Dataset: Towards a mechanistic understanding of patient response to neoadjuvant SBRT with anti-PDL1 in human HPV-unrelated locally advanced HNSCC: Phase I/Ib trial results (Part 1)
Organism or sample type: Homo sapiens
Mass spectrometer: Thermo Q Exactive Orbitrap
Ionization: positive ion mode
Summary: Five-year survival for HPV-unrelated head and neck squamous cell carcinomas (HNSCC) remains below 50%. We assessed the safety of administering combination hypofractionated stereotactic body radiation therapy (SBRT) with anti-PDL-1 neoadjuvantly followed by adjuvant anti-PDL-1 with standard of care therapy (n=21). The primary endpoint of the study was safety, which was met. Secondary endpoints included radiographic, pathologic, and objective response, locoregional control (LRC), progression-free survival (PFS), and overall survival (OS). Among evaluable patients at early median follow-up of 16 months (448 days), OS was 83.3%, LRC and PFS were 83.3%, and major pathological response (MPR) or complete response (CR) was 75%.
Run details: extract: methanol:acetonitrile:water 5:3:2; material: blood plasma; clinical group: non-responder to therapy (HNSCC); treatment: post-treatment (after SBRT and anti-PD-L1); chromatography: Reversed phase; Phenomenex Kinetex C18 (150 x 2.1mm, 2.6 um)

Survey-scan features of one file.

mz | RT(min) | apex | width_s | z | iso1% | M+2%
164.106 | 2.96 | 9.9e3 | 3 | - | - | -
178.072 | 2.96 | 9.3e3 | 3 | - | - | -
298.082 | 2.97 | 1.8e4 | 7 | - | - | -
135.075 | 2.97 | 1.8e4 | 11 | - | - | -
100.113 | 2.97 | 1.5e4 | 3 | - | - | -
121.975 | 2.97 | 1.3e4 | 2 | - | - | -
149.090 | 2.97 | 1.3e4 | 5 | - | - | -
595.156 | 2.97 | 1.3e4 | 6 | - | - | -
121.051 | 2.97 | 1.3e4 | 24 | - | - | -
150.086 | 2.97 | 1.0e4 | 3 | - | - | -
83.486 | 2.97 | 3.6e4 | 13 | - | - | -
103.087 | 2.97 | 2.0e4 | 4 | - | - | -
142.089 | 2.97 | 1.8e4 | 33 | - | - | -
838.509 | 2.97 | 1.8e4 | 3 | - | - | -
766.573 | 2.97 | 1.5e4 | 5 | - | - | -
109.102 | 2.97 | 1.4e4 | 12 | - | - | -
213.983 | 2.97 | 1.2e4 | 2 | - | - | -
122.925 | 2.99 | 2.4e4 | 3 | - | - | -
173.079 | 2.99 | 2.1e4 | 8 | - | - | -
112.896 | 2.99 | 1.9e4 | 3 | - | - | -
772.582 | 2.99 | 1.4e4 | 5 | - | - | -
794.565 | 2.99 | 1.3e4 | 3 | - | - | -
354.336 | 2.99 | 2.3e4 | 1 | - | - | -
240.232 | 2.99 | 1.4e4 | 4 | - | - | -
522.355 | 2.99 | 1.3e4 | 5 | - | - | -
248.059 | 2.99 | 1.3e4 | 3 | - | - | -
226.180 | 3.00 | 2.5e5 | 2 | 1 | 15 | -
228.196 | 3.00 | 1.9e5 | 2 | 1 | 18 | -
408.308 | 3.00 | 9.4e4 | 3 | 1 | 24 | -
208.170 | 3.00 | 5.9e4 | 2 | - | - | -
191.143 | 3.00 | 5.2e4 | 2 | - | - | -
198.185 | 3.00 | 5.0e4 | 3 | - | - | -
163.148 | 3.00 | 3.5e4 | 2 | - | - | -
209.177 | 3.00 | 2.9e4 | 1 | - | - | -
830.565 | 3.00 | 2.4e4 | 11 | - | - | -
95.086 | 3.00 | 1.9e4 | 1 | - | - | -
796.524 | 3.00 | 1.7e4 | 3 | - | - | -
86.085 | 3.00 | 1.3e4 | 5 | - | - | -
130.533 | 3.00 | 1.2e4 | 4 | - | - | -
209.154 | 3.00 | 1.2e5 | 2 | 1 | 12 | -
173.132 | 3.00 | 5.3e4 | 2 | - | - | -
86.037 | 3.00 | 2.0e4 | 13 | - | - | -
119.082 | 3.00 | 1.8e4 | 12 | - | - | -
127.062 | 3.00 | 1.6e4 | 10 | - | - | -
160.080 | 3.00 | 1.5e4 | 15 | - | - | -
196.119 | 3.00 | 1.4e4 | 15 | - | - | -
281.051 | 3.00 | 1.2e4 | 3 | - | - | -
369.351 | 3.01 | 7.4e4 | 3 | 1 | 29 | -
187.071 | 3.01 | 7.1e4 | 16 | - | - | -
155.129 | 3.01 | 6.3e4 | 3 | - | - | -
140.118 | 3.01 | 5.7e4 | 3 | - | - | -
431.384 | 3.01 | 5.6e4 | 2 | - | - | -
805.554 | 3.01 | 4.0e4 | 4 | - | - | -
756.552 | 3.01 | 3.8e4 | 3 | - | - | -
834.599 | 3.01 | 3.4e4 | 4 | - | - | -
101.108 | 3.01 | 2.9e4 | 4 | - | - | -
770.566 | 3.01 | 2.8e4 | 7 | - | - | -
154.134 | 3.01 | 2.5e4 | 4 | - | - | -
789.616 | 3.01 | 2.3e4 | 4 | - | - | -
130.159 | 3.01 | 2.2e4 | 6 | - | - | -
180.124 | 3.01 | 2.1e4 | 5 | - | - | -
227.154 | 3.01 | 2.0e4 | 4 | - | - | -
271.227 | 3.01 | 2.0e4 | 1 | - | - | -
164.118 | 3.01 | 2.0e4 | 9 | - | - | -
127.106 | 3.01 | 1.8e4 | 13 | - | - | -
254.248 | 3.01 | 1.8e4 | 6 | - | - | -
181.145 | 3.01 | 1.8e4 | 4 | - | - | -
797.585 | 3.01 | 1.7e4 | 3 | - | - | -
199.180 | 3.01 | 1.6e4 | 13 | - | - | -
828.550 | 3.01 | 1.6e4 | 5 | - | - | -
629.194 | 3.01 | 1.5e4 | 3 | - | - | -
813.682 | 3.01 | 1.4e4 | 5 | - | - | -
127.123 | 3.01 | 1.3e4 | 2 | - | - | -
259.130 | 3.01 | 1.3e4 | 7 | - | - | -
142.050 | 3.01 | 1.3e4 | 8 | - | - | -
156.113 | 3.02 | 2.1e4 | 2 | - | - | -
179.056 | 3.02 | 1.7e4 | 13 | - | - | -
143.045 | 3.02 | 1.5e4 | 14 | - | - | -
668.176 | 3.02 | 1.4e4 | 3 | - | - | -
780.551 | 3.03 | 1.6e5 | 4 | - | - | -
832.581 | 3.03 | 2.6e4 | 7 | - | - | -
554.176 | 3.03 | 2.4e4 | 10 | - | - | -
181.085 | 3.03 | 1.4e4 | 7 | - | - | -
89.508 | 3.03 | 1.4e4 | 5 | - | - | -
121.040 | 3.03 | 1.3e4 | 4 | - | - | -
115.051 | 3.04 | 2.2e5 | 17 | - | - | -
536.165 | 3.04 | 3.8e4 | 5 | 1 | 52 | -
130.098 | 3.04 | 1.9e4 | 20 | - | - | -
113.091 | 3.04 | 1.8e4 | 10 | - | - | -
206.140 | 3.04 | 1.8e4 | 6 | - | - | -
155.056 | 3.04 | 1.7e4 | 3 | - | - | -
186.131 | 3.04 | 1.5e4 | 3 | - | - | -
281.247 | 3.04 | 1.4e4 | 4 | - | - | -
99.043 | 3.04 | 1.4e4 | 2 | - | - | -
110.080 | 3.04 | 1.4e4 | 9 | - | - | -
170.096 | 3.04 | 1.4e4 | 9 | - | - | -
212.093 | 3.04 | 1.1e4 | 2 | - | - | -
69.046 | 3.05 | 1.8e5 | 9 | - | - | -
113.060 | 3.05 | 4.1e4 | 4 | - | - | -
124.059 | 3.05 | 1.5e4 | 18 | - | - | -
202.072 | 3.05 | 1.4e4 | 5 | - | - | -
127.070 | 3.05 | 1.1e4 | 3 | - | - | -
201.096 | 3.05 | 1.0e4 | 2 | - | - | -
297.242 | 3.05 | 1.3e4 | 2 | - | - | -
298.082 | 3.06 | 1.1e4 | 3 | - | - | -
113.060 | 3.07 | 3.6e4 | 3 | - | - | -
99.069 | 3.07 | 9.6e3 | 3 | - | - | -
228.196 | 3.07 | 1.6e5 | 2 | - | - | -
806.566 | 3.07 | 9.7e4 | 2 | - | - | -
244.191 | 3.07 | 9.3e4 | 2 | - | - | -
146.118 | 3.07 | 7.7e4 | 2 | - | - | -
283.263 | 3.07 | 6.0e4 | 2 | - | - | -
408.308 | 3.07 | 5.4e4 | 1 | - | - | -
86.097 | 3.07 | 5.2e4 | 2 | - | - | -
122.097 | 3.07 | 3.6e4 | 9 | - | - | -
770.566 | 3.07 | 1.8e4 | 7 | - | - | -
100.113 | 3.07 | 1.7e4 | 4 | - | - | -
90.092 | 3.07 | 1.2e4 | 5 | - | - | -
108.081 | 3.08 | 3.1e4 | 2 | - | - | -
150.077 | 3.08 | 1.6e4 | 6 | - | - | -
595.156 | 3.08 | 1.3e4 | 7 | - | - | -
166.081 | 3.08 | 1.5e4 | 9 | - | - | -
158.081 | 3.08 | 1.3e4 | 7 | - | - | -
151.087 | 3.08 | 1.2e4 | 11 | - | - | -
145.097 | 3.08 | 1.1e4 | 3 | - | - | -
164.106 | 3.08 | 1.1e4 | 4 | - | - | -
269.211 | 3.08 | 1.1e4 | 3 | - | - | -
152.071 | 3.09 | 1.8e4 | 14 | - | - | -
271.227 | 3.09 | 1.3e4 | 4 | - | - | -
334.310 | 3.10 | 5.7e4 | 6 | - | - | -
155.118 | 3.10 | 1.7e4 | 10 | - | - | -
89.507 | 3.10 | 1.7e4 | 5 | - | - | -
239.104 | 3.10 | 1.4e4 | 5 | - | - | -
224.067 | 3.10 | 1.2e4 | 3 | - | - | -
109.051 | 3.11 | 1.2e4 | 5 | - | - | -
142.110 | 3.11 | 1.2e4 | 5 | - | - | -
177.109 | 3.11 | 1.2e4 | 4 | - | - | -
231.135 | 3.12 | 1.3e4 | 3 | - | - | -
186.131 | 3.12 | 1.2e4 | 3 | - | - | -
668.176 | 3.12 | 2.1e4 | 5 | - | - | -
595.135 | 3.12 | 2.1e4 | 9 | - | - | -
239.133 | 3.12 | 2.0e4 | 22 | - | - | -
464.131 | 3.12 | 1.5e4 | 21 | - | - | -
86.037 | 3.12 | 1.5e4 | 5 | - | - | -
168.065 | 3.12 | 1.4e4 | 7 | - | - | -
115.076 | 3.12 | 1.4e4 | 6 | - | - | -
391.284 | 3.12 | 1.4e4 | 7 | - | - | -
356.070 | 3.12 | 1.3e4 | 4 | - | - | -
206.067 | 3.12 | 1.3e4 | 3 | - | - | -
374.099 | 3.13 | 2.0e4 | 4 | - | - | -
148.051 | 3.13 | 1.7e4 | 4 | - | - | -
223.988 | 3.13 | 1.7e4 | 8 | - | - | -
102.068 | 3.13 | 1.5e4 | 8 | - | - | -
129.055 | 3.13 | 1.2e4 | 5 | - | - | -
136.070 | 3.13 | 1.2e4 | 4 | - | - | -
628.194 | 3.13 | 5.7e4 | 3 | - | - | -
298.082 | 3.13 | 2.0e4 | 6 | - | - | -
240.232 | 3.13 | 1.2e4 | 3 | - | - | -
123.056 | 3.15 | 2.7e5 | 31 | - | - | -
141.079 | 3.15 | 1.3e5 | 89 | - | - | -
97.053 | 3.15 | 3.6e4 | 2 | - | - | -
101.048 | 3.15 | 2.2e4 | 6 | - | - | -
86.036 | 3.15 | 1.9e4 | 7 | - | - | -
165.983 | 3.15 | 1.9e4 | 4 | - | - | -
256.263 | 3.15 | 1.8e4 | 9 | - | - | -
100.053 | 3.15 | 1.8e4 | 4 | - | - | -
92.038 | 3.15 | 1.6e4 | 5 | - | - | -
139.158 | 3.15 | 1.5e4 | 3 | - | - | -
151.087 | 3.15 | 1.5e4 | 3 | - | - | -
221.103 | 3.15 | 1.4e4 | 3 | - | - | -
735.571 | 3.15 | 1.3e4 | 3 | - | - | -
97.060 | 3.15 | 1.3e4 | 4 | - | - | -
782.568 | 3.16 | 3.5e5 | 7 | - | - | -
760.584 | 3.16 | 3.0e5 | 7 | 1 | 47 | -
786.600 | 3.16 | 1.7e5 | 3 | 1 | 50 | -
780.551 | 3.16 | 1.5e5 | 7 | - | - | -
784.584 | 3.16 | 1.4e5 | 5 | 1 | 50 | -
810.599 | 3.16 | 8.9e4 | 3 | - | - | -
338.341 | 3.16 | 7.5e4 | 3 | - | - | -
366.373 | 3.16 | 4.2e4 | 4 | - | - | -
756.551 | 3.16 | 3.4e4 | 4 | - | - | -
171.076 | 3.16 | 3.1e4 | 19 | - | - | -
796.582 | 3.16 | 2.7e4 | 13 | - | - | -
173.079 | 3.16 | 2.0e4 | 2 | - | - | -
137.095 | 3.16 | 1.4e4 | 2 | - | - | -
83.081 | 3.17 | 3.2e4 | 11 | - | - | -
132.066 | 3.17 | 1.9e4 | 4 | - | - | -
72.058 | 3.17 | 1.6e4 | 11 | - | - | -
83.025 | 3.17 | 1.4e4 | 2 | - | - | -
834.598 | 3.18 | 2.1e4 | 7 | - | - | -
194.092 | 3.19 | 3.2e4 | 23 | - | - | -
121.040 | 3.19 | 1.8e4 | 5 | - | - | -
147.079 | 3.20 | 3.3e4 | 12 | - | - | -
155.056 | 3.20 | 2.3e4 | 21 | - | - | -
243.099 | 3.20 | 2.0e4 | 8 | - | - | -
142.050 | 3.20 | 1.9e4 | 6 | - | - | -
201.096 | 3.20 | 1.7e4 | 7 | - | - | -
164.106 | 3.20 | 1.5e4 | 7 | - | - | -
191.129 | 3.20 | 1.4e4 | 7 | - | - | -
123.056 | 3.20 | 2.8e5 | 3 | - | - | -
